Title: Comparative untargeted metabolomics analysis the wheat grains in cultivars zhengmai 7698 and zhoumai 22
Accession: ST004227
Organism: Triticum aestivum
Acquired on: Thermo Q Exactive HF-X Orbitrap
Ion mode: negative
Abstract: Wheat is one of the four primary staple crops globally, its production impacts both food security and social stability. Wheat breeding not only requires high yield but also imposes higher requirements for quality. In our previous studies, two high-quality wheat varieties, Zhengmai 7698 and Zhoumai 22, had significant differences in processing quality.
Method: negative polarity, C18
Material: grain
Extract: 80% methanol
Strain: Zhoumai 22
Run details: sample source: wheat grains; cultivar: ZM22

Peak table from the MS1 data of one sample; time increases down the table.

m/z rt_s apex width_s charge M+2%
133.008 91 7.1e6 13 - -
894.261 91 5.5e6 8 2 -
309.112 91 4.9e6 10 - -
1137.343 91 1.9e6 8 2 -
748.100 91 1.4e6 6 - -
1065.325 91 1.4e6 6 - -
804.230 92 2.4e6 9 2 -
975.289 93 4.5e6 9 - -
549.206 93 2.6e6 6 - -
387.138 93 2.5e6 4 - -
898.189 93 1.4e6 9 1 -
431.141 93 7.2e6 10 1 -
593.194 93 6.1e6 9 1 -
525.144 93 2.4e6 11 - -
502.944 93 1.5e6 7 - -
383.119 93 1.5e6 16 - -
1030.317 93 1.4e6 6 - -
675.137 94 2.5e6 17 - -
561.120 94 1.9e6 10 - -
221.577 94 1.8e6 16 - -
832.229 94 1.6e6 7 - -
555.118 94 1.4e6 11 - -
1029.312 95 2.8e6 15 - -
607.127 95 2.3e6 13 - -
354.061 95 1.9e6 11 - -
440.078 95 1.9e6 10 - -
867.259 95 1.6e6 12 - -
132.984 95 4.7e6 8 - -
1163.333 95 2.5e6 6 1 -
913.265 95 2.2e6 12 - -
1127.283 95 1.8e6 6 - -
633.128 95 1.6e6 26 - -
965.230 95 1.6e6 13 - -
623.114 95 1.4e6 16 - -
1001.281 95 1.3e6 5 - -
133.042 98 4.3e6 12 - -
119.034 98 2.7e6 5 - -
133.007 99 6.1e6 6 - -
133.041 100 4.4e6 7 - -
497.113 100 7.3e6 13 1 -
409.096 100 2.5e6 14 1 -
141.018 100 1.9e6 59 - -
571.150 101 7.5e6 15 1 -
455.102 101 5.1e6 12 - -
387.104 101 2.9e6 4 - -
717.171 101 2.6e6 16 - -
821.219 101 2.5e6 13 - -
671.204 101 2.1e6 4 - -
1075.318 101 1.6e6 13 - -
818.263 101 1.5e6 18 2 -
617.155 101 9.6e6 16 1 -
603.129 101 1.9e6 7 - -
691.102 101 1.9e6 14 - -
133.008 102 6.2e6 9 - -
133.020 102 6.1e6 5 - -
133.027 102 3.2e6 6 - -
133.002 102 3.0e6 5 - -
133.023 102 2.9e6 3 - -
133.029 102 1.5e6 5 - -
132.985 104 4.4e6 5 - -
133.008 104 7.5e6 5 - -
252.964 104 3.8e6 12 - -
347.023 104 2.0e6 8 - -
605.194 105 4.4e6 9 1 -
132.983 105 2.7e6 4 - -
216.966 105 1.7e6 7 - -
232.939 105 1.5e6 9 - -
201.001 105 3.2e6 8 - -
222.983 105 2.0e6 8 - -
137.023 106 3.7e6 90 - -
641.155 106 1.5e6 6 - -
619.173 107 9.7e6 7 1 13
144.991 108 1.6e6 18 - -
134.046 108 4.3e6 73 1 -
701.192 110 5.3e6 7 1 -
337.078 110 3.4e6 7 1 -
122.024 110 2.6e6 24 1 -
733.203 110 2.5e6 7 1 -
779.208 110 2.3e6 5 1 -
362.051 110 1.7e6 8 1 -
687.197 110 1.5e6 6 1 -
111.008 112 6.5e6 2 - -
145.013 112 3.3e6 10 - -
781.226 112 2.1e6 5 1 -
509.199 112 1.7e6 6 1 -
445.183 112 1.4e6 5 1 -
128.034 113 7.5e6 11 - -
144.077 113 5.7e6 7 1 5
158.045 113 3.1e6 7 1 -
457.120 113 2.2e6 10 1 -
188.056 114 8.7e6 7 1 -
129.018 114 6.9e6 9 - -
182.990 115 5.4e6 10 1 -
252.997 115 1.7e6 7 - -
218.067 115 1.5e6 8 - -
116.927 116 2.1e6 43 - -
329.062 119 2.6e6 8 1 -
167.020 119 1.7e6 8 - -
426.024 119 1.5e6 12 - -
272.089 120 8.0e6 9 1 -
359.996 120 2.5e6 9 1 -
404.043 120 2.4e6 9 1 -
344.032 120 1.7e6 9 - -
520.086 120 1.6e6 7 1 -
129.018 121 9.6e6 7 - -
159.029 121 4.0e6 17 1 -
130.050 123 3.3e6 21 - -
203.019 125 7.9e6 8 1 -
225.002 125 1.3e6 8 - -
249.055 126 1.7e6 13 1 -
148.043 127 2.1e6 13 - -
357.086 128 1.7e6 7 1 -
190.996 130 1.7e6 3 - -
190.881 130 1.7e6 3 - -
130.050 132 3.2e6 2 - -
427.011 132 6.0e6 8 1 4
280.989 132 5.0e6 14 1 -
310.969 132 2.9e6 15 - -
289.937 132 2.8e6 18 - -
274.972 132 2.0e6 14 - -
290.088 132 1.6e6 17 - -
420.992 132 1.4e6 7 - -
436.966 132 1.4e6 8 1 -
204.087 133 5.7e6 18 - -
213.001 133 5.4e6 15 1 -
259.007 133 4.2e6 14 1 -
448.993 133 1.9e6 9 1 -
290.945 133 1.5e6 13 - -
232.988 133 1.5e6 17 - -
234.984 133 2.0e6 14 - -
435.958 134 1.7e6 10 - -
191.009 134 5.8e6 10 1 -
190.972 134 3.3e6 3 - -
217.035 135 1.5e6 20 - -
190.999 135 1.4e6 14 - -
191.027 135 4.3e6 13 - -
191.006 135 2.5e6 2 - -
191.035 135 2.1e6 6 - -
190.994 135 1.9e6 3 - -
191.042 135 1.8e6 2 - -
115.002 136 5.6e6 9 - -
288.120 137 1.6e6 10 1 -
160.061 138 2.9e6 30 1 -
190.928 140 5.7e6 179 - -
146.938 140 1.7e6 180 - -
133.050 140 3.4e6 35 - -
196.022 142 3.0e6 10 - -
130.050 142 4.3e6 25 1 -
151.025 142 3.6e6 10 1 -
141.018 143 1.6e6 8 - -
330.120 145 2.8e6 8 1 -
172.061 145 1.9e6 15 1 -
289.068 145 4.1e6 11 1 -
279.039 147 7.8e6 11 1 31
162.838 147 5.3e6 9 - -
359.074 148 1.3e6 9 1 -
162.838 150 6.5e6 5 - -
141.018 151 1.6e6 7 - -
611.145 151 1.7e6 12 1 -
182.991 154 7.6e6 17 - -
133.013 154 4.6e6 16 - -
172.962 155 1.6e6 16 - -
231.015 155 1.5e6 10 - -
252.997 156 3.0e6 11 1 -
244.961 156 1.5e6 17 - -
160.841 157 7.2e6 31 - -
164.835 157 2.2e6 29 - -
255.012 157 1.7e6 14 1 -
162.838 158 6.9e6 18 - -
223.028 164 1.4e6 33 1 -
260.024 166 1.8e6 12 1 -
170.045 167 2.1e6 25 - -
185.006 169 2.7e6 22 - -
206.988 169 2.4e6 17 1 -
200.971 169 1.5e6 21 - -
257.028 169 1.4e6 12 1 -
137.023 173 3.1e6 5 - -
180.066 173 6.0e6 16 - -
248.054 173 2.5e6 14 1 -
132.867 177 3.5e6 41 - -
137.023 177 3.1e6 41 - -
132.867 183 3.9e6 9 - -
141.018 185 1.7e6 46 - -
134.046 189 5.7e6 14 - -
645.189 197 1.7e6 14 1 -
141.018 203 1.7e6 4 - -
134.046 204 9.2e6 15 - -
263.044 204 1.4e6 17 1 30
273.073 204 1.3e6 18 1 -
143.034 205 3.4e6 38 - -
227.067 205 1.8e6 17 - -
130.086 206 2.3e6 41 - -
312.095 208 7.2e6 19 1 -
302.066 210 4.8e6 20 - -
142.050 210 2.5e6 14 - -
130.086 210 2.4e6 34 1 -
304.063 210 1.6e6 23 - -
266.090 210 1.6e6 26 - -
141.018 211 1.7e6 4 - -
143.034 213 4.4e6 8 - -
